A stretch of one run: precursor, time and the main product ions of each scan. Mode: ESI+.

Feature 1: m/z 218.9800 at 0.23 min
84.960 = 3; 134.999 = 4; 153.009 = 2; 159.051 = 1; 162.994 = 4; 172.978 = 2; 182.962 = 1; 190.989 = 21; 191.990 = 2; 200.973 = 15; 201.974 = 1; 218.984 = 100

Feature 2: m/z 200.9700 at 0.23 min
84.960 = 12; 102.970 = 3; 116.988 = 4; 134.999 = 22; 140.118 = 2; 141.102 = 14; 144.983 = 3; 153.010 = 10; 162.994 = 25; 163.994 = 2; 172.978 = 10; 190.989 = 100; 191.989 = 4; 200.973 = 22

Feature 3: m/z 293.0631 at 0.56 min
70.066 = 8; 84.081 = 8; 178.091 = 5; 193.098 = 6; 247.107 = 11; 293.062 = 100

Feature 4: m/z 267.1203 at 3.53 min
84.081 = 11; 91.912 = 8; 107.049 = 15; 110.021 = 7; 138.128 = 13; 147.080 = 8; 159.081 = 7; 204.176 = 24; 267.121 = 100

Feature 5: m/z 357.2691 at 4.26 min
81.070 = 10; 93.070 = 7; 95.086 = 9; 105.070 = 8; 107.085 = 9; 119.085 = 6; 145.101 = 8; 146.105 = 7; 160.120 = 9; 200.151 = 6; 214.167 = 10; 228.183 = 6; 242.198 = 7; 357.270 = 100

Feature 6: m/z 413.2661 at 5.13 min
95.086 = 4; 109.101 = 4; 119.086 = 5; 121.101 = 4; 133.102 = 5; 145.101 = 4; 159.117 = 6; 161.133 = 4; 171.117 = 4; 234.053 = 3; 241.193 = 3; 367.294 = 3; 395.294 = 12; 413.263 = 100

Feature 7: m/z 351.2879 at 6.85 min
81.021 = 4; 123.044 = 100; 255.291 = 6; 333.278 = 20

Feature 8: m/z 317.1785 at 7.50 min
107.103 = 7; 120.990 = 6; 250.975 = 7; 294.827 = 6; 317.178 = 100

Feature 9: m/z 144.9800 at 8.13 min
62.930 = 22; 103.956 = 13; 120.965 = 4; 121.966 = 100

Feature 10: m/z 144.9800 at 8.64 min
62.929 = 22; 103.956 = 14; 121.966 = 100; 144.982 = 3

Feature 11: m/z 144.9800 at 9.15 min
62.929 = 22; 103.955 = 16; 121.966 = 100; 144.982 = 4

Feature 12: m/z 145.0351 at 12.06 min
62.929 = 10; 84.960 = 13; 97.008 = 9; 102.970 = 2; 103.956 = 7; 104.008 = 3; 121.966 = 45; 122.019 = 100; 140.030 = 4; 145.035 = 2

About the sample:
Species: Mus musculus
Mass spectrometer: Q Exactive
Study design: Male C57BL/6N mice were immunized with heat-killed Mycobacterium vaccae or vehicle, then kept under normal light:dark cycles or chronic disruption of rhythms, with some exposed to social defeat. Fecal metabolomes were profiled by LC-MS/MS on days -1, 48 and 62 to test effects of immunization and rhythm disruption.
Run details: social defeat: SHC; material: feces; setting: chronic disruption of rhythms; method: C18 reverse phase, positive mode, Q Exactive; strain: C57BL/6N; time: day -1; treatment: vehicle (borate-buffered saline); latitude and longitude as deposited: 40.10 N, 107.25 W
Data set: ONR Primary - Stool
